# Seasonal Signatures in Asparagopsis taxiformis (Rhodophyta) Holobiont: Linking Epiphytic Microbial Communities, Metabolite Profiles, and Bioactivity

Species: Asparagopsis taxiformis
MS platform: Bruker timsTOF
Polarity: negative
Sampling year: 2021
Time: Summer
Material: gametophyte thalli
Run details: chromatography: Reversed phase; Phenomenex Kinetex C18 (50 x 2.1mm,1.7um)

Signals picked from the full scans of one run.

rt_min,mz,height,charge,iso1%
8.63,523.2990,1.6e3,-,-
8.64,373.0673,1.9e3,-,-
8.66,429.2478,3.0e3,-,-
8.66,726.5288,2.8e3,-,-
8.66,728.5265,2.1e3,-,-
8.66,525.2430,2.0e3,-,-
8.66,465.2236,2.0e3,-,-
8.66,527.2431,1.7e3,-,-
8.68,479.3385,2.0e3,-,-
8.68,134.9735,1.2e3,-,-
8.68,236.1056,1.2e3,-,-
8.71,219.1390,2.1e3,-,-
8.73,285.2228,3.3e3,-,-
8.73,423.2753,3.1e3,-,-
8.73,561.2745,2.4e3,-,-
8.73,154.9475,1.6e3,-,-
8.75,337.2750,3.1e3,-,-
8.75,525.2996,1.6e3,-,-
8.75,481.4264,1.5e3,-,-
8.75,465.3068,1.5e3,-,-
8.75,398.2786,1.2e3,-,-
8.77,108.9966,3.0e3,-,-
8.77,559.2605,1.7e3,-,-
8.77,339.2912,1.7e3,-,-
8.77,365.2193,1.7e3,-,-
8.82,319.2283,3.7e3,-,-
8.82,463.3432,2.0e3,-,-
8.84,534.3032,4.9e3,-,-
8.84,428.3384,4.7e3,1,37
8.84,535.2478,2.0e3,-,-
8.84,368.3169,2.0e3,-,-
8.84,545.1680,1.6e3,-,-
8.87,160.8432,4.8e3,-,-
8.87,341.2704,3.0e3,-,-
8.87,413.2909,2.9e3,-,-
8.87,414.3223,2.6e3,-,-
8.87,226.8346,2.3e3,-,-
8.87,813.5726,2.3e3,-,-
8.87,533.2485,1.8e3,-,-
8.87,351.3099,1.7e3,-,-
8.87,581.1443,1.6e3,-,-
8.87,523.2859,1.3e3,-,-
8.89,317.2489,2.7e3,-,-
8.89,230.8307,1.8e3,-,-
8.89,220.1465,1.7e3,-,-
8.89,557.2611,1.3e3,-,-
8.91,395.3897,4.7e3,-,-
8.91,467.2316,3.9e3,-,-
8.94,397.2748,4.2e3,-,-
8.94,799.5568,1.5e3,-,-
8.94,299.0446,1.2e3,-,-
8.96,377.2486,2.0e3,-,-
8.99,495.3181,4.8e3,-,-
8.99,273.2440,4.8e3,-,-
8.99,172.9582,1.7e3,-,-
9.02,293.2490,5.2e3,-,-
9.02,621.4042,5.1e3,-,-
9.02,351.2212,3.4e3,-,-
9.02,639.1844,3.1e3,-,-
9.02,357.1414,3.0e3,-,-
9.02,359.1392,2.8e3,-,-
9.02,236.9164,2.6e3,-,-
9.02,411.1695,2.6e3,-,-
9.02,373.2031,2.5e3,-,-
9.02,315.1891,2.3e3,-,-
9.02,196.9019,1.6e3,-,-
9.02,435.3095,1.4e3,-,-
9.05,355.2127,3.4e3,-,-
9.05,439.3570,2.2e3,-,-
9.05,367.1633,1.7e3,-,-
9.05,411.2580,1.5e3,-,-
9.08,672.2927,3.3e3,-,-
9.08,283.2643,2.2e3,-,-
9.08,410.2666,2.2e3,-,-
9.08,814.5758,1.2e3,-,-
9.08,425.1859,1.2e3,-,-
9.11,548.3143,4.1e3,-,-
9.11,462.3592,3.7e3,-,-
9.11,594.3199,2.9e3,-,-
9.11,296.2606,2.4e3,-,-
9.11,233.1548,1.4e3,-,-
9.14,469.2870,3.2e3,-,-
9.14,268.8458,3.0e3,-,-
9.14,272.8413,2.5e3,-,-
9.14,683.1364,1.6e3,-,-
9.18,122.0246,2.8e3,-,-
9.18,609.3420,2.0e3,-,-
9.21,321.2418,4.6e3,-,-
9.21,755.6399,4.3e3,-,-
9.21,835.4817,4.3e3,-,-
9.21,363.2518,4.1e3,-,-
9.21,496.3655,3.7e3,-,-
9.21,587.4535,3.0e3,-,-
9.21,922.5573,2.5e3,-,-
9.21,521.3338,2.1e3,-,-
9.21,603.2838,1.3e3,-,-
9.21,171.1030,1.1e3,-,-
9.24,539.2518,2.2e3,-,-
9.27,250.1451,5.0e3,-,-
9.27,633.1520,2.7e3,-,-
9.27,527.2428,2.6e3,-,-
9.30,427.0675,3.9e3,-,-
9.30,618.2223,3.0e3,-,-
9.30,423.3475,1.8e3,-,-
9.30,556.3028,1.8e3,-,-
9.30,127.0013,1.6e3,-,-
9.30,620.2184,1.3e3,-,-
9.33,637.5415,3.5e3,-,-
9.33,391.2624,2.4e3,-,-
9.36,666.3027,4.6e3,1,41
9.36,481.0962,4.4e3,-,-
9.36,516.2879,4.3e3,-,-
9.36,543.3485,3.1e3,-,-
9.36,476.2757,2.4e3,-,-
9.36,553.3750,2.4e3,-,-
9.36,343.1911,2.4e3,-,-
9.36,381.2796,1.4e3,-,-
9.39,496.2771,3.6e3,-,-
9.39,379.2638,1.7e3,-,-
9.43,668.3177,2.3e3,-,-
9.43,355.3223,2.0e3,-,-
9.43,702.3299,1.9e3,-,-
9.43,563.2490,1.9e3,-,-
9.43,682.3317,1.4e3,-,-
9.46,493.3528,3.8e3,-,-
9.46,567.1470,3.1e3,-,-
9.46,447.2379,3.0e3,-,-
9.46,596.1997,2.9e3,-,-
9.46,479.3377,1.8e3,-,-
9.46,680.6200,1.7e3,-,-
9.46,678.2772,1.4e3,-,-
9.46,470.2620,1.3e3,-,-
9.49,337.2368,4.2e3,-,-
9.49,565.1483,4.2e3,-,-
9.49,529.1724,3.8e3,-,-
9.49,765.4578,2.9e3,-,-
9.49,515.2823,2.3e3,-,-
9.49,563.1515,2.3e3,-,-
9.49,531.1708,2.2e3,-,-
9.49,244.8281,2.2e3,-,-
9.49,521.2668,1.8e3,-,-
9.49,720.3201,1.3e3,-,-
9.52,671.0910,3.9e3,-,-
9.52,489.2602,2.8e3,-,-
9.55,673.0891,4.0e3,-,-
9.55,633.2196,3.5e3,-,-
9.55,549.3164,2.3e3,-,-
9.55,599.1803,1.6e3,-,-
9.55,419.3168,1.2e3,-,-
9.55,539.3292,1.2e3,-,-
9.58,804.8419,3.6e3,-,-
9.58,800.8066,3.5e3,-,-
9.58,810.8350,3.2e3,-,-
9.58,794.8124,2.7e3,-,-
9.58,367.3221,2.7e3,-,-
9.58,282.2807,1.9e3,-,-
9.58,108.9965,1.9e3,-,-
9.58,523.2836,1.6e3,-,-
9.58,585.2790,1.6e3,-,-
9.58,489.2952,1.5e3,-,-
9.61,541.2517,4.6e3,-,-
9.61,767.4736,3.0e3,1,56
9.61,549.2794,2.5e3,-,-
9.61,323.2594,2.4e3,-,-
9.61,297.2791,2.3e3,-,-
9.61,505.3907,2.0e3,-,-
9.61,579.2407,1.8e3,-,-
9.61,716.6035,1.6e3,-,-
9.61,561.4372,1.5e3,-,-
9.61,733.4668,1.4e3,-,-
9.61,536.2993,1.1e3,-,-
9.64,733.4332,4.1e3,1,58
9.64,140.9863,1.9e3,-,-
9.64,521.2847,1.9e3,-,-
9.64,345.2817,1.7e3,-,-
9.64,563.2943,1.2e3,-,-
9.68,747.4473,3.9e3,1,54
9.68,720.2947,3.1e3,-,-
9.68,417.3402,2.8e3,-,-
9.68,669.1389,2.6e3,-,-
9.68,667.1411,2.2e3,-,-
9.68,631.2211,2.2e3,-,-
9.68,328.2863,1.9e3,-,-
9.68,650.2107,1.9e3,-,-
9.71,122.0249,4.7e3,-,-
9.71,627.1874,4.0e3,-,-
9.71,531.4266,3.0e3,-,-
9.71,457.3685,3.0e3,-,-
9.71,635.2179,1.8e3,-,-
9.74,731.4247,1.4e3,-,-
9.74,736.4500,1.3e3,-,-
9.77,625.5598,3.9e3,-,-
9.77,523.3981,3.8e3,-,-
9.77,753.4581,3.0e3,1,41
9.77,547.3009,2.0e3,-,-
9.77,463.2769,1.5e3,-,-
9.77,324.2918,1.4e3,-,-
9.77,743.4192,1.3e3,-,-
9.79,478.3553,4.6e3,-,-
9.79,506.2873,3.5e3,-,-
